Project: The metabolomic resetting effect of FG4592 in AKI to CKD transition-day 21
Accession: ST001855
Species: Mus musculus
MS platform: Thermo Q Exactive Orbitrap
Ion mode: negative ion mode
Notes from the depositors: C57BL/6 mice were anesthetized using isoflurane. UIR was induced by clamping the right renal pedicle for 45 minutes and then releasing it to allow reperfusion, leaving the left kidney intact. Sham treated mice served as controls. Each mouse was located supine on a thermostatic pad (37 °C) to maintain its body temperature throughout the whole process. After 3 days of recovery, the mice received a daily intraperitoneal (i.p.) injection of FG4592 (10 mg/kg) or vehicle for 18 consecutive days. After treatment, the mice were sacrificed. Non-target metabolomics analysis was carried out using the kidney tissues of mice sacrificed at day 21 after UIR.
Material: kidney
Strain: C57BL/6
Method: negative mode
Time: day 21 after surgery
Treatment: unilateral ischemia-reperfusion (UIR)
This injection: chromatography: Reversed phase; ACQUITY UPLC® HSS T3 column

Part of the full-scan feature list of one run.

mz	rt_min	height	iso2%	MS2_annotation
437.108	13.60	3.6e6	-
569.367	13.60	2.0e6	-
148.043	13.60	1.0e6	-
498.264	13.60	8.8e5	-
149.993	13.62	1.2e7	-
135.894	13.62	3.3e6	33
447.137	13.64	6.6e6	13
524.300	13.67	2.6e6	-	C24H47NO9P-
103.039	13.67	1.3e6	-	C4H7O3-
339.200	13.70	5.9e6	3
512.300	13.70	1.0e6	-	C23H47NO9P-
686.332	13.70	9.9e5	-
653.303	13.72	4.5e6	-
599.322	13.75	6.9e7	6
699.247	13.75	2.7e6	-
662.333	13.75	1.2e6	-
164.071	13.77	3.5e6	-	Phenylalanine, C9H11NO2 [M-H]-
323.223	13.77	2.0e6	-
135.030	13.77	1.1e6	-
317.213	13.83	3.7e6	-
459.204	13.83	2.7e6	4
450.264	13.83	1.4e6	-
103.039	13.83	1.3e6	-	C4H7O3-
305.249	13.85	1.2e7	2
359.296	13.85	8.7e5	-
524.300	13.88	3.3e7	5
135.894	13.88	1.1e6	-
136.998	13.88	1.0e6	-
473.284	13.90	1.5e7	-
524.280	13.90	9.9e6	4
391.226	13.90	2.6e6	-
850.563	13.93	1.4e6	-
802.563	13.93	1.0e6	-
491.343	13.95	2.2e7	10
149.993	13.95	1.5e7	1
480.311	13.95	4.1e6	4
109.003	13.95	3.7e6	-
537.348	13.95	1.0e6	16
500.280	13.98	1.6e7	-
369.160	13.98	1.3e6	9
